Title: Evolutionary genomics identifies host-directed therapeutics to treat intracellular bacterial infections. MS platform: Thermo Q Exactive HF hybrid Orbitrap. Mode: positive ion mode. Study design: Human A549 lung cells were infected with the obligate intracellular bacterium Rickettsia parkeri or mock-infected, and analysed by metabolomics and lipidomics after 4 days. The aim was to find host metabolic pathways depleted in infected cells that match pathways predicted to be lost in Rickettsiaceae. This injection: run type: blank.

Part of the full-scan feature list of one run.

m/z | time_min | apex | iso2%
342.247 | 10.48 | 8.3e4 | -
601.471 | 10.48 | 7.9e4 | -
515.424 | 10.49 | 1.3e5 | -
414.267 | 10.49 | 1.2e5 | -
253.154 | 10.49 | 7.0e4 | -
415.317 | 10.50 | 1.5e5 | -
888.870 | 10.50 | 1.5e5 | -
663.521 | 10.50 | 1.4e5 | -
614.409 | 10.50 | 1.2e5 | -
884.854 | 10.51 | 2.4e5 | -
322.285 | 10.51 | 2.1e5 | -
903.744 | 10.51 | 2.1e5 | -
443.359 | 10.51 | 2.0e5 | -
977.689 | 10.51 | 1.7e5 | -
464.431 | 10.51 | 1.6e5 | -
955.938 | 10.51 | 1.5e5 | -
842.807 | 10.51 | 1.5e5 | -
298.274 | 10.51 | 1.4e5 | -
895.713 | 10.51 | 1.4e5 | -
831.757 | 10.51 | 1.3e5 | -
313.192 | 10.51 | 1.0e5 | -
618.464 | 10.51 | 8.4e4 | -
304.300 | 10.51 | 7.8e4 | -
442.352 | 10.51 | 7.8e4 | -
873.850 | 10.51 | 3.4e5 | -
423.283 | 10.51 | 2.6e5 | -
680.702 | 10.51 | 2.0e5 | -
501.408 | 10.51 | 1.5e5 | -
380.337 | 10.51 | 1.5e5 | -
241.222 | 10.51 | 1.1e5 | -
388.268 | 10.51 | 1.1e5 | -
827.785 | 10.52 | 2.1e5 | -
1004.708 | 10.52 | 1.8e5 | -
726.502 | 10.52 | 1.7e5 | -
786.700 | 10.52 | 1.6e5 | -
849.725 | 10.52 | 1.6e5 | -
557.445 | 10.52 | 1.5e5 | -
228.469 | 10.52 | 1.4e5 | -
911.880 | 10.52 | 9.0e4 | -
892.712 | 10.53 | 4.2e5 | 46
902.741 | 10.53 | 4.0e5 | -
831.156 | 10.53 | 2.2e5 | -
329.246 | 10.53 | 1.8e5 | -
830.237 | 10.53 | 1.8e5 | -
672.526 | 10.53 | 1.6e5 | -
224.965 | 10.53 | 1.4e5 | -
594.601 | 10.53 | 1.3e5 | -
228.475 | 10.53 | 1.3e5 | -
615.487 | 10.53 | 1.3e5 | -
702.536 | 10.53 | 1.2e5 | -
399.394 | 10.53 | 1.2e5 | -
469.393 | 10.53 | 1.2e5 | -
508.457 | 10.53 | 1.2e5 | -
228.720 | 10.53 | 1.1e5 | -
626.647 | 10.53 | 1.1e5 | -
529.440 | 10.53 | 1.0e5 | -
450.415 | 10.53 | 9.6e4 | -
458.420 | 10.53 | 8.8e4 | -
1492.239 | 10.53 | 8.4e4 | -
869.819 | 10.53 | 2.4e5 | -
576.417 | 10.53 | 2.1e5 | -
801.693 | 10.53 | 1.4e5 | -
374.253 | 10.53 | 1.3e5 | -
394.233 | 10.53 | 1.3e5 | -
415.211 | 10.53 | 1.3e5 | -
688.521 | 10.53 | 1.2e5 | -
224.971 | 10.53 | 1.1e5 | -
293.195 | 10.53 | 1.1e5 | -
266.244 | 10.53 | 1.0e5 | -
301.787 | 10.54 | 2.8e5 | -
305.157 | 10.54 | 1.9e5 | -
488.406 | 10.54 | 1.4e5 | -
907.851 | 10.54 | 1.4e5 | -
829.374 | 10.54 | 1.1e5 | -
412.305 | 10.54 | 9.5e4 | -
667.690 | 10.55 | 4.1e5 | -
315.231 | 10.55 | 1.5e5 | -
779.593 | 10.55 | 1.4e5 | -
327.201 | 10.55 | 1.4e5 | -
489.409 | 10.55 | 9.9e4 | -
663.521 | 10.55 | 8.9e4 | -
850.777 | 10.56 | 3.4e5 | -
892.832 | 10.56 | 2.0e5 | -
377.230 | 10.56 | 1.9e5 | -
225.179 | 10.56 | 9.4e4 | -
827.710 | 10.56 | 2.9e5 | -
906.848 | 10.56 | 2.0e5 | -
904.831 | 10.57 | 1.1e5 | -
250.903 | 10.57 | 7.6e4 | -
828.717 | 10.58 | 2.4e5 | -
918.848 | 10.58 | 2.3e5 | -
553.505 | 10.58 | 9.2e4 | -
356.291 | 10.59 | 7.1e4 | -
932.864 | 10.59 | 2.9e5 | -
243.942 | 10.60 | 1.3e5 | -
934.870 | 10.60 | 6.5e4 | -
369.131 | 10.61 | 7.0e4 | -
923.847 | 10.61 | 7.1e4 | -
959.883 | 10.63 | 1.5e5 | -
1466.417 | 10.63 | 1.3e5 | 80
1424.389 | 10.63 | 7.9e4 | -
695.499 | 10.63 | 6.8e4 | -
879.741 | 10.64 | 4.1e5 | 29
398.187 | 10.64 | 1.6e5 | -
1425.390 | 10.64 | 1.3e5 | 90
944.864 | 10.64 | 1.3e5 | -
902.811 | 10.64 | 1.1e5 | -
922.842 | 10.64 | 1.1e5 | -
915.813 | 10.64 | 8.0e4 | -
900.802 | 10.65 | 2.7e5 | -
958.879 | 10.65 | 2.4e5 | -
1465.417 | 10.65 | 1.2e5 | -
707.491 | 10.65 | 9.8e4 | -
906.760 | 10.65 | 8.5e4 | -
520.332 | 10.65 | 7.6e4 | -
227.206 | 10.66 | 8.5e4 | -
905.757 | 10.67 | 1.4e5 | -
684.203 | 10.68 | 7.5e4 | -
399.308 | 10.71 | 1.1e5 | -
894.848 | 10.72 | 9.2e4 | -
457.350 | 10.73 | 9.5e4 | -
810.754 | 10.74 | 2.5e5 | -
645.497 | 10.74 | 6.9e4 | -
815.710 | 10.74 | 1.3e5 | -
317.069 | 10.74 | 1.1e5 | -
413.324 | 10.74 | 7.5e4 | -
836.770 | 10.75 | 3.2e5 | 22
842.729 | 10.76 | 7.8e4 | -
816.713 | 10.77 | 7.9e4 | -
389.228 | 10.77 | 1.1e5 | -
385.292 | 10.77 | 9.5e4 | -
569.433 | 10.77 | 8.1e4 | -
867.741 | 10.78 | 1.9e5 | -
841.725 | 10.78 | 1.3e5 | -
588.552 | 10.78 | 7.3e4 | -
302.305 | 10.78 | 7.1e4 | -
947.882 | 10.78 | 6.6e4 | -
862.786 | 10.79 | 4.0e5 | 24
589.530 | 10.79 | 1.5e5 | -
722.507 | 10.80 | 3.0e5 | -
702.536 | 10.81 | 1.0e5 | -
844.792 | 10.81 | 7.6e4 | -
893.756 | 10.82 | 7.5e4 | -
595.588 | 10.82 | 2.2e5 | -
354.160 | 10.82 | 1.6e5 | -
614.409 | 10.83 | 1.0e5 | -
429.319 | 10.85 | 1.0e5 | -
331.209 | 10.85 | 9.5e4 | -
308.861 | 10.85 | 8.3e4 | -
337.235 | 10.87 | 9.8e4 | -
359.240 | 10.87 | 9.3e4 | -
596.592 | 10.87 | 8.7e4 | -
393.297 | 10.87 | 8.7e4 | -
343.262 | 10.88 | 1.1e5 | -
1499.410 | 10.89 | 1.2e5 | 106
309.131 | 10.89 | 9.7e4 | -
1539.435 | 10.89 | 9.2e4 | -
1498.408 | 10.89 | 7.6e4 | -
687.443 | 10.89 | 7.5e4 | -
727.505 | 10.91 | 7.1e4 | -
410.348 | 10.92 | 1.1e5 | -
335.880 | 10.92 | 8.2e4 | -
442.301 | 10.92 | 9.7e4 | -
320.256 | 10.92 | 7.7e4 | -
487.392 | 10.92 | 7.6e4 | -
554.463 | 10.92 | 7.2e4 | -
610.625 | 10.93 | 1.2e5 | -
787.704 | 10.93 | 8.9e4 | -
372.184 | 10.93 | 7.4e4 | -
865.800 | 10.94 | 9.2e4 | -
471.452 | 10.94 | 7.0e4 | -
250.257 | 10.94 | 1.4e5 | -
463.309 | 10.94 | 1.3e5 | -
458.420 | 10.94 | 1.1e5 | -
442.353 | 10.94 | 7.6e4 | -
425.366 | 10.95 | 3.1e5 | -
408.368 | 10.95 | 1.9e5 | -
362.194 | 10.95 | 1.2e5 | -
339.345 | 10.95 | 9.6e4 | -
414.230 | 10.95 | 8.0e4 | -
420.332 | 10.95 | 6.9e4 | -
582.557 | 10.95 | 6.9e4 | -
475.414 | 10.96 | 4.3e5 | -
894.848 | 10.96 | 3.6e5 | -
908.862 | 10.96 | 3.5e5 | -
263.269 | 10.96 | 3.0e5 | -
906.846 | 10.96 | 2.0e5 | -
594.601 | 10.96 | 1.4e5 | -
279.093 | 10.96 | 1.3e5 | -
378.300 | 10.96 | 1.2e5 | -
829.725 | 10.97 | 3.6e5 | -
849.772 | 10.97 | 2.9e5 | -
221.222 | 10.97 | 2.6e5 | -
966.734 | 10.97 | 1.7e5 | -
700.599 | 10.97 | 1.7e5 | -
1540.404 | 10.97 | 1.5e5 | -
640.662 | 10.97 | 1.4e5 | -
871.715 | 10.97 | 1.2e5 | -
258.279 | 10.97 | 1.2e5 | -
331.202 | 10.97 | 1.1e5 | -
618.465 | 10.97 | 1.1e5 | -
875.789 | 10.97 | 2.8e5 | -
358.368 | 10.97 | 2.5e5 | -
287.273 | 10.97 | 2.3e5 | -
759.772 | 10.97 | 2.1e5 | -
229.195 | 10.97 | 2.0e5 | -
745.755 | 10.97 | 1.7e5 | -
394.280 | 10.97 | 1.6e5 | -
400.248 | 10.97 | 1.6e5 | -
581.497 | 10.97 | 1.4e5 | -
1315.290 | 10.97 | 1.3e5 | -
560.521 | 10.97 | 1.3e5 | -
567.573 | 10.97 | 1.3e5 | -
453.398 | 10.97 | 1.1e5 | -
399.394 | 10.97 | 1.0e5 | -
223.217 | 10.97 | 1.0e5 | -
550.510 | 10.98 | 3.2e5 | -
897.730 | 10.98 | 3.1e5 | -
921.616 | 10.98 | 3.0e5 | -
257.226 | 10.98 | 2.9e5 | -
333.574 | 10.98 | 2.5e5 | -
888.801 | 10.98 | 1.9e5 | -
385.379 | 10.98 | 1.9e5 | -
678.688 | 10.98 | 1.8e5 | -
907.850 | 10.98 | 1.8e5 | -
507.424 | 10.98 | 1.7e5 | -
325.201 | 10.98 | 1.6e5 | -
333.836 | 10.98 | 1.1e5 | -
399.347 | 10.98 | 9.0e4 | -
243.211 | 10.99 | 4.3e5 | -
778.589 | 10.99 | 4.1e5 | -
1539.401 | 10.99 | 2.1e5 | -
603.534 | 10.99 | 2.0e5 | -
420.319 | 10.99 | 2.0e5 | -
236.241 | 10.99 | 2.0e5 | -
419.352 | 10.99 | 1.9e5 | -
1423.253 | 10.99 | 1.9e5 | -
228.232 | 10.99 | 1.7e5 | -
723.511 | 10.99 | 1.5e5 | -
1356.257 | 10.99 | 1.5e5 | -
614.409 | 10.99 | 1.3e5 | -
658.651 | 10.99 | 1.3e5 | -
334.814 | 10.99 | 9.3e4 | -
301.798 | 11.00 | 4.3e5 | -
593.598 | 11.00 | 3.6e5 | -
699.595 | 11.00 | 3.3e5 | -
577.519 | 11.00 | 3.2e5 | -
314.146 | 11.00 | 3.0e5 | -
917.828 | 11.00 | 2.5e5 | -
918.843 | 11.00 | 2.4e5 | -
439.382 | 11.00 | 2.3e5 | -
263.149 | 11.00 | 1.6e5 | -
361.342 | 11.00 | 1.2e5 | -
542.426 | 11.00 | 9.5e4 | -
334.564 | 11.00 | 8.3e4 | -
986.911 | 11.00 | 4.3e5 | -
333.324 | 11.00 | 2.7e5 | -
333.587 | 11.00 | 2.1e5 | -
333.336 | 11.00 | 2.0e5 | -
373.183 | 11.00 | 1.3e5 | -
647.458 | 11.00 | 1.3e5 | -
372.361 | 11.00 | 1.3e5 | -
259.242 | 11.01 | 2.6e5 | -
1331.308 | 11.01 | 2.5e5 | -
233.226 | 11.01 | 1.8e5 | -
464.374 | 11.01 | 1.6e5 | -
1354.251 | 11.02 | 3.1e5 | -
822.754 | 11.02 | 3.0e5 | -
271.145 | 11.02 | 2.2e5 | -
476.418 | 11.02 | 2.0e5 | -
226.217 | 11.02 | 1.9e5 | -
305.178 | 11.02 | 1.5e5 | -
944.860 | 11.02 | 1.3e5 | -
384.347 | 11.02 | 1.0e5 | -
665.460 | 11.03 | 3.8e5 | -
334.199 | 11.03 | 3.2e5 | -
423.283 | 11.03 | 3.0e5 | -
594.601 | 11.03 | 1.8e5 | -
327.078 | 11.03 | 1.6e5 | -
919.849 | 11.03 | 1.4e5 | -
374.253 | 11.03 | 1.4e5 | -
654.677 | 11.03 | 1.3e5 | -
435.394 | 11.03 | 9.5e4 | -
371.315 | 11.03 | 3.2e5 | -
838.785 | 11.03 | 2.7e5 | -
974.903 | 11.03 | 1.5e5 | -
668.694 | 11.03 | 1.3e5 | -
258.279 | 11.03 | 1.3e5 | -
863.788 | 11.03 | 1.1e5 | -
279.093 | 11.03 | 1.1e5 | -
810.753 | 11.03 | 1.0e5 | -
402.357 | 11.03 | 9.0e4 | -
626.646 | 11.05 | 9.0e4 | -
320.256 | 11.05 | 9.3e4 | -
738.550 | 11.05 | 7.7e4 | -
694.718 | 11.06 | 2.0e5 | -
786.700 | 11.06 | 1.8e5 | -
800.716 | 11.06 | 1.7e5 | -
349.183 | 11.06 | 1.1e5 | -
369.428 | 11.06 | 8.3e4 | -
433.255 | 11.07 | 8.8e4 | -
611.628 | 11.08 | 6.6e4 | -
572.362 | 11.08 | 7.1e4 | -
337.235 | 11.09 | 9.6e4 | -
588.552 | 11.09 | 9.4e4 | -
843.741 | 11.11 | 9.8e4 | -
259.152 | 11.13 | 8.6e4 | -
560.521 | 11.13 | 7.9e4 | -
1572.426 | 11.13 | 8.6e4 | -
866.809 | 11.15 | 7.7e4 | -
864.801 | 11.16 | 3.7e5 | -
895.772 | 11.16 | 1.6e5 | -
471.427 | 11.16 | 6.6e4 | -
890.817 | 11.17 | 4.3e5 | -
869.756 | 11.17 | 1.4e5 | -
865.804 | 11.18 | 2.0e5 | -
369.231 | 11.18 | 6.6e4 | -
687.443 | 11.18 | 8.5e4 | -
633.601 | 11.18 | 6.9e4 | -
301.790 | 11.19 | 1.8e5 | -
870.760 | 11.20 | 9.5e4 | -
520.332 | 11.21 | 9.7e4 | -
285.131 | 11.22 | 2.3e5 | -
303.225 | 11.22 | 7.1e4 | -
399.308 | 11.23 | 1.1e5 | -
356.327 | 11.26 | 8.1e4 | -
301.796 | 11.26 | 1.4e5 | -
413.266 | 11.27 | 3.5e5 | -
315.178 | 11.28 | 8.1e4 | -
335.125 | 11.29 | 1.5e5 | -
596.592 | 11.30 | 1.1e5 | -
413.323 | 11.31 | 7.9e4 | -
563.466 | 11.31 | 7.4e4 | -
385.292 | 11.31 | 9.6e4 | -
853.804 | 11.33 | 2.7e5 | -
301.797 | 11.34 | 1.5e5 | -
858.760 | 11.34 | 1.3e5 | -
937.897 | 11.34 | 8.5e4 | -
645.498 | 11.34 | 6.6e4 | -
880.824 | 11.34 | 3.9e5 | -
908.860 | 11.34 | 7.4e4 | -
948.894 | 11.35 | 3.3e5 | 26
974.910 | 11.35 | 2.3e5 | -
361.235 | 11.35 | 1.2e5 | -
375.358 | 11.35 | 8.0e4 | -
923.882 | 11.35 | 7.1e4 | -
857.756 | 11.36 | 2.0e5 | -
934.878 | 11.36 | 1.8e5 | -
936.893 | 11.36 | 1.5e5 | -
945.860 | 11.36 | 1.1e5 | -
925.762 | 11.36 | 8.8e4 | -
976.918 | 11.36 | 7.5e4 | -
988.926 | 11.36 | 3.0e5 | 34
919.845 | 11.36 | 1.8e5 | -
930.847 | 11.36 | 9.0e4 | -
375.214 | 11.36 | 8.0e4 | -
716.552 | 11.36 | 7.1e4 | -
968.749 | 11.36 | 6.5e4 | -
922.878 | 11.37 | 1.2e5 | -
975.914 | 11.38 | 1.8e5 | -
899.745 | 11.38 | 8.2e4 | -
473.264 | 11.39 | 1.6e5 | -
931.849 | 11.39 | 8.6e4 | -
359.240 | 11.40 | 1.0e5 | -
309.131 | 11.40 | 1.0e5 | -
369.131 | 11.40 | 7.3e4 | -
436.399 | 11.43 | 6.7e4 | -
723.512 | 11.44 | 1.1e5 | -
458.370 | 11.44 | 6.7e4 | -
441.297 | 11.45 | 2.3e5 | -
296.219 | 11.46 | 1.8e5 | -
393.297 | 11.47 | 8.7e4 | -
589.530 | 11.47 | 1.5e5 | -
866.816 | 11.49 | 1.2e5 | -
722.507 | 11.50 | 2.3e5 | -
331.202 | 11.50 | 6.7e4 | -
255.176 | 11.50 | 6.6e4 | -
243.942 | 11.52 | 1.2e5 | -
893.835 | 11.52 | 1.1e5 | -
273.167 | 11.52 | 2.3e5 | -
595.588 | 11.53 | 2.5e5 | -
1135.845 | 11.53 | 1.5e5 | 49
443.334 | 11.53 | 1.4e5 | -
892.832 | 11.54 | 1.8e5 | -
457.350 | 11.54 | 1.0e5 | -
585.449 | 11.55 | 6.7e4 | -
553.459 | 11.56 | 1.0e5 | -
972.854 | 11.60 | 2.5e5 | 26
1008.926 | 11.60 | 1.6e5 | -
331.209 | 11.60 | 1.4e5 | -
1051.994 | 11.60 | 6.6e4 | -
966.901 | 11.61 | 1.3e5 | -
971.857 | 11.61 | 7.2e4 | -
332.290 | 11.62 | 3.0e5 | -
250.903 | 11.64 | 7.9e4 | -
685.203 | 11.64 | 6.6e4 | -
402.370 | 11.67 | 7.2e4 | -
964.925 | 11.69 | 9.7e4 | -
471.427 | 11.69 | 8.0e4 | -
911.803 | 11.70 | 1.9e5 | -
